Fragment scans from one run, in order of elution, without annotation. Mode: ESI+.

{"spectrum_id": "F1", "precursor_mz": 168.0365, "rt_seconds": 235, "mz": [125.986, 156.071, 81.067, 84.961, 162.008, 126.082, 150.992, 151.034, 143.998, 149.020], "intensity": [100, 69, 64, 56, 52, 49, 49, 47, 45, 38]}

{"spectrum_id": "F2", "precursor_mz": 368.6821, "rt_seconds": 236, "mz": [184.072, 368.687, 258.120, 97.062, 185.078, 162.133, 175.073, 351.231, 77.067, 208.113], "intensity": [100, 59, 47, 39, 39, 36, 35, 35, 34, 34]}

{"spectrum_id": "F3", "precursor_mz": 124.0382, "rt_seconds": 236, "mz": [107.073, 91.026, 95.081, 97.069, 124.041], "intensity": [100, 75, 57, 57, 42]}

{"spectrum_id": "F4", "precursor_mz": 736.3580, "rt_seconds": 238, "mz": [736.359, 677.273, 508.182, 184.070, 115.062, 638.772, 137.057, 379.881, 573.298, 219.106], "intensity": [100, 52, 44, 36, 33, 31, 31, 31, 31, 30]}

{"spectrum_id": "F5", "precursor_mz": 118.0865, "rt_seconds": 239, "mz": [118.086, 100.080], "intensity": [100, 7]}

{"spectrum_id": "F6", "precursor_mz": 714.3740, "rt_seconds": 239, "mz": [714.374, 184.073, 104.108, 185.077, 353.272, 155.012, 599.347, 132.994, 337.938, 696.344], "intensity": [100, 48, 21, 13, 11, 9, 8, 7, 7, 7]}

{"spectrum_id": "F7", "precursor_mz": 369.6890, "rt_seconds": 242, "mz": [184.073, 369.693, 281.170, 258.114, 272.161, 353.176, 125.000, 303.237, 314.059, 143.072], "intensity": [100, 47, 33, 25, 21, 21, 20, 20, 19, 19]}

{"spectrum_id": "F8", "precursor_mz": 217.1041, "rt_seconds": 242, "mz": [217.105, 203.859, 135.970, 106.029, 199.133, 147.087, 212.950, 100.044], "intensity": [100, 38, 31, 29, 22, 19, 19, 4]}

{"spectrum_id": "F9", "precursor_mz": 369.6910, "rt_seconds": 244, "mz": [184.073, 253.196, 271.206, 351.163, 213.161, 369.688, 104.105, 281.167, 197.133, 198.137], "intensity": [100, 78, 47, 44, 38, 32, 31, 28, 21, 21]}

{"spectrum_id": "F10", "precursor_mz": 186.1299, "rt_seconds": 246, "mz": [163.115, 186.130, 126.053, 145.925, 127.093, 143.996, 140.144, 145.106, 171.106, 182.118], "intensity": [100, 44, 34, 32, 31, 31, 30, 30, 28, 28]}

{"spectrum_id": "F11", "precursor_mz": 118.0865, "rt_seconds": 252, "mz": [118.086, 107.879], "intensity": [100, 7]}

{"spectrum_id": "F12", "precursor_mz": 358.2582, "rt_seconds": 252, "mz": [358.259, 137.130, 127.109, 145.017, 179.054, 258.105, 139.075, 121.062, 162.018, 247.082], "intensity": [100, 40, 13, 13, 12, 12, 12, 12, 12, 12]}

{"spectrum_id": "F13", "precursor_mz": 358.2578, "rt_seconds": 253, "mz": [358.256, 184.080, 235.110, 95.088, 241.051, 137.096, 261.086, 162.025, 149.066, 163.070], "intensity": [100, 23, 22, 18, 17, 16, 16, 15, 15, 14]}

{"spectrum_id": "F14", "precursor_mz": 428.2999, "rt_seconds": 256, "mz": [428.300, 225.183, 99.079, 135.084, 135.111, 239.114, 268.188, 370.436, 413.220, 195.123], "intensity": [100, 11, 8, 7, 7, 7, 7, 7, 7, 7]}

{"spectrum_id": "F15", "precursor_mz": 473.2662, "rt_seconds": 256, "mz": [473.265, 471.254, 277.214, 293.215, 164.916, 99.078, 137.094, 147.119, 213.165, 179.102], "intensity": [100, 85, 52, 40, 35, 32, 32, 32, 31, 31]}

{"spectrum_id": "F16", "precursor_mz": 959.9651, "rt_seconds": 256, "mz": [959.956, 607.228, 547.094, 189.054, 241.941, 288.950, 506.181, 741.652, 318.880, 260.968], "intensity": [100, 65, 57, 55, 52, 50, 50, 49, 48, 44]}

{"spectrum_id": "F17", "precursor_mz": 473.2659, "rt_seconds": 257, "mz": [473.269, 456.241, 259.205, 277.215, 175.118, 370.249, 179.174, 215.175, 293.690, 161.095], "intensity": [100, 27, 23, 18, 16, 15, 15, 14, 13, 13]}

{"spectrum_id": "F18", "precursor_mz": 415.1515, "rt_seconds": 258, "mz": [355.179, 256.215, 142.937, 207.177, 354.169, 242.015, 413.212, 98.104, 135.116, 209.141], "intensity": [100, 87, 79, 48, 48, 46, 44, 44, 43, 43]}

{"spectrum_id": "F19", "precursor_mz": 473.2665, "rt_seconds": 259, "mz": [473.268, 277.215, 163.115, 295.227, 179.053, 99.081, 352.231, 456.268, 259.209, 100.088], "intensity": [100, 70, 42, 28, 27, 25, 20, 19, 18, 17]}

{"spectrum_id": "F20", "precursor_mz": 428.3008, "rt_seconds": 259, "mz": [428.297, 191.177, 139.080, 98.986, 191.106, 127.109, 299.190, 255.203, 314.884, 362.687], "intensity": [100, 58, 54, 49, 45, 42, 42, 41, 37, 36]}

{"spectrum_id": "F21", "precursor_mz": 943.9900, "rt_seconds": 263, "mz": [943.992, 161.057, 510.278, 278.849, 662.236, 132.101, 545.213, 657.155, 932.820, 634.990], "intensity": [100, 74, 38, 26, 26, 24, 22, 21, 21, 21]}

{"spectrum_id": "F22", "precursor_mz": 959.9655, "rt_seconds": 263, "mz": [959.963, 957.990, 410.244, 747.279, 759.071, 365.217, 357.090, 465.301, 725.741, 343.162], "intensity": [100, 60, 49, 49, 49, 48, 46, 44, 44, 41]}

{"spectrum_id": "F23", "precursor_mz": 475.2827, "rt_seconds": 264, "mz": [475.278, 295.223, 179.047, 162.022, 473.269, 279.233, 227.132, 95.087, 278.220, 320.194], "intensity": [100, 45, 45, 39, 39, 31, 21, 20, 20, 20]}

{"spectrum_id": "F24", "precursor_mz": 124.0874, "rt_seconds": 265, "mz": [124.087, 91.030, 107.077, 100.094], "intensity": [100, 21, 16, 4]}

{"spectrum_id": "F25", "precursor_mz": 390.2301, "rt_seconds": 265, "mz": [388.211, 99.083, 267.191, 249.183, 119.089, 113.060, 143.079, 122.022, 268.236, 251.218], "intensity": [100, 86, 82, 66, 62, 54, 53, 51, 49, 47]}

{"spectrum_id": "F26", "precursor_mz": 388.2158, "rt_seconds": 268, "mz": [386.286, 388.215, 267.192, 99.078, 177.126, 163.112, 135.079, 122.025, 97.107, 151.108], "intensity": [100, 33, 27, 26, 19, 17, 15, 15, 15, 15]}

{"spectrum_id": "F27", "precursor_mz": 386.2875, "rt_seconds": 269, "mz": [386.289, 109.061, 162.047, 123.122, 309.147, 151.115, 137.059, 99.079, 167.071, 205.179], "intensity": [100, 23, 22, 20, 20, 20, 19, 19, 19, 19]}

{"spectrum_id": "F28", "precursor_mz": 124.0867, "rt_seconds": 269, "mz": [124.085, 101.982], "intensity": [100, 27]}

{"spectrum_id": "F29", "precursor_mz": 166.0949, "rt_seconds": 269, "mz": [125.987, 151.097, 84.960, 148.015, 142.963, 166.094, 143.998, 162.002, 131.036, 120.082], "intensity": [100, 87, 54, 49, 40, 40, 38, 37, 34, 33]}

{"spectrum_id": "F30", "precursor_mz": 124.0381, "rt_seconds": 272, "mz": [124.085, 124.040, 123.080, 124.109, 123.944, 123.052, 123.105], "intensity": [100, 59, 45, 32, 26, 25, 24]}

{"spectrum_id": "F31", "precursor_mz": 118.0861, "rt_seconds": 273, "mz": [118.086, 113.962], "intensity": [100, 16]}

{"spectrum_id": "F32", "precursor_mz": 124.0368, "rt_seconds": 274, "mz": [124.033, 95.006], "intensity": [100, 90]}

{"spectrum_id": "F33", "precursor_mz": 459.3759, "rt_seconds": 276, "mz": [356.319, 338.307, 357.316, 283.184, 373.158, 444.301, 325.258, 441.043, 243.198, 263.198], "intensity": [100, 41, 40, 35, 35, 34, 33, 30, 29, 27]}

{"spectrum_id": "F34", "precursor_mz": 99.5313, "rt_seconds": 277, "mz": [87.503, 88.020, 79.018], "intensity": [100, 88, 51]}

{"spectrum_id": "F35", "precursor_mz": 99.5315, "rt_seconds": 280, "mz": [76.764], "intensity": [100]}

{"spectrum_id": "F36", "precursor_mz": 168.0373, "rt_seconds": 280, "mz": [84.960, 143.996, 125.990, 109.061, 151.007, 163.000, 149.095, 98.056, 151.146, 126.056], "intensity": [100, 78, 64, 63, 63, 48, 47, 44, 43, 38]}

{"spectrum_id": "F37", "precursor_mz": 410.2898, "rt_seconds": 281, "mz": [410.290, 109.099, 134.106, 119.087, 351.215, 333.113, 249.196, 313.232, 137.127, 140.146], "intensity": [100, 9, 7, 7, 7, 6, 6, 6, 5, 5]}

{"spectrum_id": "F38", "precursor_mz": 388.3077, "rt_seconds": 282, "mz": [388.306, 386.285, 250.141, 80.949, 267.185, 145.050, 309.147, 133.106, 274.099, 209.190], "intensity": [100, 28, 25, 25, 24, 23, 21, 21, 20, 19]}

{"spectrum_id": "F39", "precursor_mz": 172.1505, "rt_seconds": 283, "mz": [172.151, 128.106, 142.125, 161.128, 115.081, 129.110, 129.093, 136.104, 132.005, 154.891], "intensity": [100, 38, 28, 24, 12, 10, 10, 10, 9, 9]}

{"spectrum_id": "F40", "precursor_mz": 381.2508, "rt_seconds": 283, "mz": [381.253, 95.083, 157.053, 240.169, 152.047, 104.105, 184.071, 121.064, 209.127, 188.144], "intensity": [100, 27, 27, 27, 24, 21, 21, 19, 19, 18]}

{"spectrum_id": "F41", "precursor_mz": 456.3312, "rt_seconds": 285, "mz": [456.332, 99.080, 235.199, 155.146, 106.072, 97.067, 161.133, 183.107, 289.187, 144.096], "intensity": [100, 15, 13, 9, 9, 8, 8, 8, 8, 8]}

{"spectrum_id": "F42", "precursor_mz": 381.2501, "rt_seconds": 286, "mz": [381.251, 240.236, 294.925, 323.241, 325.201, 142.028, 222.263, 347.121, 163.145, 365.206], "intensity": [100, 24, 18, 16, 13, 12, 12, 11, 11, 11]}

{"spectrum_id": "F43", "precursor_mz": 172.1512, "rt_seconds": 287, "mz": [172.150, 128.108, 169.961, 168.167, 114.089, 156.140, 128.066, 142.123, 143.134, 148.000], "intensity": [100, 39, 13, 13, 12, 11, 11, 10, 10, 9]}

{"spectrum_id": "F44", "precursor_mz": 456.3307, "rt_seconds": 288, "mz": [456.330, 407.125, 370.084, 97.067, 113.060, 298.149, 372.313, 454.287, 141.124, 214.153], "intensity": [100, 12, 11, 10, 10, 10, 9, 9, 9, 9]}

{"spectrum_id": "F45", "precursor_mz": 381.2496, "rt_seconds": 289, "mz": [381.249, 156.837, 101.061, 173.156, 205.162, 337.215, 190.132, 199.136, 269.136, 365.293], "intensity": [100, 36, 35, 35, 35, 35, 34, 34, 33, 33]}

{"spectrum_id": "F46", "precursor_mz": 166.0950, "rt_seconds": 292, "mz": [120.083, 166.095, 124.088, 143.999, 162.001, 125.988, 148.087, 84.963, 125.075], "intensity": [100, 97, 92, 48, 45, 44, 43, 34, 20]}

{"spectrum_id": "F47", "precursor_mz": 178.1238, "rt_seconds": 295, "mz": [178.124, 119.054, 150.019, 175.026, 135.930, 135.088, 151.183, 151.934], "intensity": [100, 32, 25, 24, 20, 16, 13, 10]}

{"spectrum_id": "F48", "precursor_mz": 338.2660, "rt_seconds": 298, "mz": [338.266, 87.042, 252.091, 300.319, 336.161, 312.013, 98.978, 319.263, 183.115, 325.140], "intensity": [100, 53, 49, 48, 45, 43, 42, 40, 36, 35]}

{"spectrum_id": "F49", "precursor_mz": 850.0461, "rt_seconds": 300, "mz": [807.999, 809.008, 850.034, 597.364, 383.119, 675.985, 99.083, 808.117, 431.927, 288.002], "intensity": [100, 69, 59, 26, 25, 25, 25, 23, 22, 22]}

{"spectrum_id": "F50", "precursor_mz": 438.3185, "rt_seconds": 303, "mz": [438.321, 133.102, 233.191, 335.898, 291.120, 85.033, 229.144, 207.140, 145.105, 91.054], "intensity": [100, 17, 15, 15, 15, 14, 14, 13, 13, 12]}

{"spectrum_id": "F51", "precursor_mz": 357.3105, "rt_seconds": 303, "mz": [254.245, 255.251, 357.311, 298.225, 125.036, 269.172, 195.170, 318.081, 340.218, 297.237], "intensity": [100, 31, 28, 22, 21, 21, 19, 18, 18, 17]}

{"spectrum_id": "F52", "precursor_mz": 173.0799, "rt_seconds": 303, "mz": [132.964, 130.060, 133.986, 125.966, 151.941, 146.057], "intensity": [100, 88, 78, 63, 62, 12]}

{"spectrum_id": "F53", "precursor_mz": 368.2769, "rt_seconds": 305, "mz": [368.279, 85.030, 184.071, 82.025, 101.097, 113.069, 250.988, 144.106, 93.066, 338.146], "intensity": [100, 29, 23, 14, 14, 14, 14, 14, 13, 13]}

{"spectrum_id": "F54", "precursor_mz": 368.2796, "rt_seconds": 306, "mz": [368.284, 312.143, 158.965, 86.034, 123.119, 135.021, 85.030, 109.094, 164.925, 226.955], "intensity": [100, 26, 26, 25, 25, 24, 21, 21, 21, 20]}

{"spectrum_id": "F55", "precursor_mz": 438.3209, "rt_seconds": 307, "mz": [438.322, 232.211, 180.157, 144.099, 277.213, 367.816, 236.029, 251.158, 151.075, 127.116], "intensity": [100, 10, 9, 9, 8, 8, 8, 8, 8, 7]}

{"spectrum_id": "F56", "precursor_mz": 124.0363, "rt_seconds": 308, "mz": [124.039, 82.022, 106.070, 96.045], "intensity": [100, 55, 48, 33]}

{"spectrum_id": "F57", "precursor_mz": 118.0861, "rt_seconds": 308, "mz": [118.085, 79.054], "intensity": [100, 13]}

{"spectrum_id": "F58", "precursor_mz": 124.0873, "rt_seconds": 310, "mz": [124.087, 92.074], "intensity": [100, 12]}

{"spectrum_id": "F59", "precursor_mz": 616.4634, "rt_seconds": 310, "mz": [616.455, 168.041, 149.020, 227.153, 387.200, 345.331, 593.590, 285.121, 188.027, 367.134], "intensity": [100, 66, 60, 60, 59, 58, 58, 54, 53, 53]}

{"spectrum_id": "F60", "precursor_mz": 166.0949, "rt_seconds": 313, "mz": [166.097, 124.088, 84.957, 107.059, 125.986, 162.004, 117.067, 120.082, 96.080, 125.091], "intensity": [100, 78, 68, 48, 47, 44, 38, 34, 30, 25]}

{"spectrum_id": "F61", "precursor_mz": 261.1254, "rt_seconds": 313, "mz": [210.085, 82.025, 201.149, 101.057, 227.161, 218.883, 129.082, 236.899, 167.081, 144.873], "intensity": [100, 78, 78, 67, 66, 65, 64, 57, 44, 7]}

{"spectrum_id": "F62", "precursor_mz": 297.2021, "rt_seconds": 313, "mz": [257.251, 246.102, 149.095, 200.023, 85.100, 235.174, 280.258, 133.108, 231.990, 167.112], "intensity": [100, 66, 58, 58, 55, 55, 55, 48, 48, 46]}

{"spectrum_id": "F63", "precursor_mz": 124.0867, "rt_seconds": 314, "mz": [124.087, 107.069], "intensity": [100, 15]}

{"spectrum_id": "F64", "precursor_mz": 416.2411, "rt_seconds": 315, "mz": [315.950, 118.088, 211.933, 255.143, 396.173, 179.143, 314.137, 136.922, 211.141, 195.136], "intensity": [100, 79, 79, 75, 73, 69, 67, 65, 62, 58]}

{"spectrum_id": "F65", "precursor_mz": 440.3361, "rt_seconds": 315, "mz": [440.337, 147.118, 279.230, 243.208, 135.118, 148.123, 261.219, 165.129, 381.269, 363.240], "intensity": [100, 10, 8, 6, 5, 4, 4, 4, 4, 4]}

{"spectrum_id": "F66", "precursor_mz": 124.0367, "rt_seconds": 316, "mz": [124.036, 100.009, 93.989], "intensity": [100, 31, 24]}

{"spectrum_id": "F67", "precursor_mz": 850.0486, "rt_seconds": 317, "mz": [437.190, 807.996, 850.056, 807.484, 609.243, 269.948, 500.095, 816.559, 787.388, 193.994], "intensity": [100, 55, 48, 43, 38, 36, 35, 35, 34, 32]}

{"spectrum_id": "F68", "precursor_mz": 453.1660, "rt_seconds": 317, "mz": [453.171, 415.309, 375.993, 232.099, 279.138, 286.132, 396.110, 185.035, 413.257, 159.120], "intensity": [100, 28, 25, 23, 23, 23, 23, 23, 23, 23]}

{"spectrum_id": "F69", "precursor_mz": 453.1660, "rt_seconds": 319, "mz": [453.168, 421.223, 377.278, 233.178, 121.101, 166.073, 123.114, 303.157, 352.889, 163.115], "intensity": [100, 28, 26, 24, 23, 23, 22, 22, 22, 21]}

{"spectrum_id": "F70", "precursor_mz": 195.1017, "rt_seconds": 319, "mz": [195.099, 167.072, 123.083, 136.069, 122.077, 168.080, 95.901, 149.058, 126.053, 169.200], "intensity": [100, 67, 50, 31, 25, 24, 23, 18, 14, 8]}

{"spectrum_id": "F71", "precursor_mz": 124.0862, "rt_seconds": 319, "mz": [124.087, 84.056], "intensity": [100, 20]}

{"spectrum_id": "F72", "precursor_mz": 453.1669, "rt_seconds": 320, "mz": [453.167, 409.279, 214.124, 137.092, 244.144, 126.056, 247.045, 147.119, 249.142, 350.298], "intensity": [100, 38, 34, 28, 27, 26, 25, 24, 23, 23]}

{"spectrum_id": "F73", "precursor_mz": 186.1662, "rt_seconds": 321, "mz": [186.167, 142.121, 128.107, 116.092, 114.089, 136.107, 117.067, 143.121, 85.098, 129.107], "intensity": [100, 25, 23, 22, 18, 18, 17, 17, 16, 14]}

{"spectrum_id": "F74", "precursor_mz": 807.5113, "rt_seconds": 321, "mz": [393.308, 394.311, 290.243, 335.305, 268.264, 336.304, 395.313, 438.208, 126.053, 258.875], "intensity": [100, 27, 14, 11, 6, 4, 4, 3, 3, 2]}

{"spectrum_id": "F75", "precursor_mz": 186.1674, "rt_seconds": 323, "mz": [186.167, 128.107, 156.140, 168.111, 184.169, 105.933, 158.089, 125.993, 114.092, 168.138], "intensity": [100, 57, 30, 20, 19, 18, 17, 16, 16, 16]}

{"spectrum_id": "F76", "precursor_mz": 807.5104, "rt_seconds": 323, "mz": [393.308, 394.311, 290.247, 335.304, 268.265, 395.315, 254.711, 336.305, 291.253, 126.056], "intensity": [100, 26, 17, 13, 12, 7, 6, 6, 6, 6]}

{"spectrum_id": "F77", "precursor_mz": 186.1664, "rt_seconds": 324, "mz": [186.167, 128.106, 142.122, 143.999, 115.081, 156.137, 115.874, 162.126, 170.150, 172.080], "intensity": [100, 33, 22, 20, 15, 13, 13, 13, 13, 12]}

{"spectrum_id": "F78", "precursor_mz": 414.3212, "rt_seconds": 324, "mz": [414.321, 119.085, 412.243, 137.094, 268.259, 356.254, 354.145, 265.062, 97.104, 152.032], "intensity": [100, 27, 20, 16, 15, 14, 13, 13, 12, 12]}

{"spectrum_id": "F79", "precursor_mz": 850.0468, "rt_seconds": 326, "mz": [807.996, 808.987, 124.082, 232.920, 318.887, 371.336, 655.978, 339.932, 359.955, 393.306], "intensity": [100, 76, 51, 50, 47, 42, 40, 39, 39, 39]}

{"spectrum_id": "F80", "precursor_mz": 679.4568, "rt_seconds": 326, "mz": [679.465, 371.320, 179.070, 333.164, 401.166, 394.308, 268.255, 509.263, 358.294, 445.269], "intensity": [100, 21, 15, 14, 14, 13, 12, 12, 12, 12]}

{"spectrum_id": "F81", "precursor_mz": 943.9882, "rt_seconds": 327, "mz": [943.985, 217.934, 262.109, 321.145, 630.354, 581.155, 632.922, 129.053, 353.131, 651.267], "intensity": [100, 28, 26, 23, 22, 21, 21, 21, 21, 20]}

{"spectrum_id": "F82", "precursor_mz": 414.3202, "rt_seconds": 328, "mz": [412.304, 353.225, 160.092, 414.318, 295.249, 383.010, 211.933, 317.263, 334.232, 355.150], "intensity": [100, 97, 92, 92, 90, 89, 83, 76, 76, 76]}

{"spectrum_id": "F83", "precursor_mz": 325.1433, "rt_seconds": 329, "mz": [325.142, 142.937, 118.093, 251.183, 285.271, 307.259, 179.073, 307.674, 147.179, 286.277], "intensity": [100, 51, 30, 28, 28, 28, 27, 27, 25, 23]}

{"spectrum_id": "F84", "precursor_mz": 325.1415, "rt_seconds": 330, "mz": [142.940, 325.138, 245.217, 285.275, 109.098, 115.073, 123.116, 261.131, 322.728, 258.814], "intensity": [100, 75, 56, 56, 54, 48, 44, 43, 25, 24]}

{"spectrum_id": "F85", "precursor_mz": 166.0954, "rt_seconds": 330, "mz": [166.097, 153.048, 125.089, 120.082, 153.125, 125.986, 84.959, 124.089, 143.994, 151.109], "intensity": [100, 52, 44, 43, 42, 41, 39, 38, 36, 27]}

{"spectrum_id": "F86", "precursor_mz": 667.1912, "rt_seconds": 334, "mz": [353.080, 355.076, 355.157, 337.108, 200.890, 351.115, 439.279, 351.143, 310.701, 335.174], "intensity": [100, 43, 42, 39, 34, 32, 28, 27, 27, 26]}

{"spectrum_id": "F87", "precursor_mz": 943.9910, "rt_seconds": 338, "mz": [944.001, 495.239, 908.943, 357.219, 121.062, 215.152, 867.235, 353.135, 473.916, 453.126], "intensity": [100, 52, 31, 29, 28, 27, 26, 25, 25, 25]}

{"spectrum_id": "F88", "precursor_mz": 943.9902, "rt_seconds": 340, "mz": [943.995, 889.404, 513.250, 517.017, 494.319, 255.210, 433.142, 748.923, 401.174, 659.190], "intensity": [100, 22, 17, 17, 16, 16, 16, 16, 15, 15]}

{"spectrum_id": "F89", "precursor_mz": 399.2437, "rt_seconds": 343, "mz": [319.290, 319.139, 371.018, 330.947, 337.153, 151.095, 302.227, 193.087, 228.128, 295.153], "intensity": [100, 86, 74, 73, 71, 69, 69, 67, 66, 64]}

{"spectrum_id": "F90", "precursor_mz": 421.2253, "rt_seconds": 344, "mz": [341.266, 342.266, 255.136, 421.223, 281.167, 341.209, 299.169, 326.945, 202.010, 419.270], "intensity": [100, 57, 31, 25, 24, 24, 22, 22, 21, 20]}

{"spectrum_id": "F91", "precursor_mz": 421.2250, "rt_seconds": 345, "mz": [341.265, 320.304, 342.271, 399.177, 189.152, 405.971, 341.180, 155.042, 299.892, 375.026], "intensity": [100, 25, 24, 17, 15, 14, 13, 13, 13, 13]}

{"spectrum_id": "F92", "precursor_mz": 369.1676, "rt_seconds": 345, "mz": [268.264, 369.169, 142.934, 196.071, 327.247, 168.041, 163.000, 327.200, 114.132, 311.219], "intensity": [100, 64, 21, 21, 19, 17, 16, 16, 15, 14]}

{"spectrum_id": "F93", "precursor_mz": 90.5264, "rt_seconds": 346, "mz": [88.022, 79.025], "intensity": [100, 17]}

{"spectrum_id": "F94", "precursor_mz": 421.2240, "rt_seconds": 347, "mz": [341.266, 342.265, 421.218, 341.099, 115.112, 320.291, 170.034, 219.059, 221.130, 256.972], "intensity": [100, 40, 36, 24, 23, 22, 21, 20, 19, 18]}

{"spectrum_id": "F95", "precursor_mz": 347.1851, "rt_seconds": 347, "mz": [267.230, 326.155, 153.125, 242.941, 145.108, 268.227, 271.227, 345.286, 264.884, 267.322], "intensity": [100, 51, 43, 39, 35, 31, 29, 29, 27, 27]}

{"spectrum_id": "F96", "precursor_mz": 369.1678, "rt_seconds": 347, "mz": [268.263, 369.169, 142.941, 244.284, 275.260, 351.225, 253.153, 360.672, 144.104, 211.208], "intensity": [100, 84, 36, 17, 17, 15, 14, 14, 14, 14]}

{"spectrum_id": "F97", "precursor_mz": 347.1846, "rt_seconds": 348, "mz": [267.231, 135.118, 211.104, 168.041, 151.117, 102.969, 305.182, 323.079, 218.075, 191.180], "intensity": [100, 40, 37, 36, 35, 32, 32, 32, 31, 31]}

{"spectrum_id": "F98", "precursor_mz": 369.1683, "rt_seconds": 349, "mz": [268.263, 369.173, 85.102, 319.093, 111.021, 104.101, 347.025, 161.130, 85.027, 186.781], "intensity": [100, 87, 19, 19, 19, 18, 17, 17, 16, 16]}

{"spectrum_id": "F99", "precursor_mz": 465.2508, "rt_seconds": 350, "mz": [385.293, 386.295, 187.148, 369.158, 385.343, 321.230, 382.155, 369.675, 461.053, 354.991], "intensity": [100, 47, 16, 16, 16, 15, 15, 15, 15, 14]}

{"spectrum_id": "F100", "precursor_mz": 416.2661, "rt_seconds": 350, "mz": [319.284, 156.116, 336.312, 412.211, 89.058, 160.085, 392.916, 355.178, 140.068, 295.222], "intensity": [100, 36, 32, 32, 31, 26, 25, 24, 24, 23]}

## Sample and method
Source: Homo sapiens
Instrument: maXis
Study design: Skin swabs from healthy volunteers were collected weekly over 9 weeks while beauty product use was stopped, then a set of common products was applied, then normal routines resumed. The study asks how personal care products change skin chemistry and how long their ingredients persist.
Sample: method: C18 positive ESI, maXis Q-TOF; treatment: common beauty products applied; time: week 4; clinical group: healthy; material: skin swab, Armpit
Data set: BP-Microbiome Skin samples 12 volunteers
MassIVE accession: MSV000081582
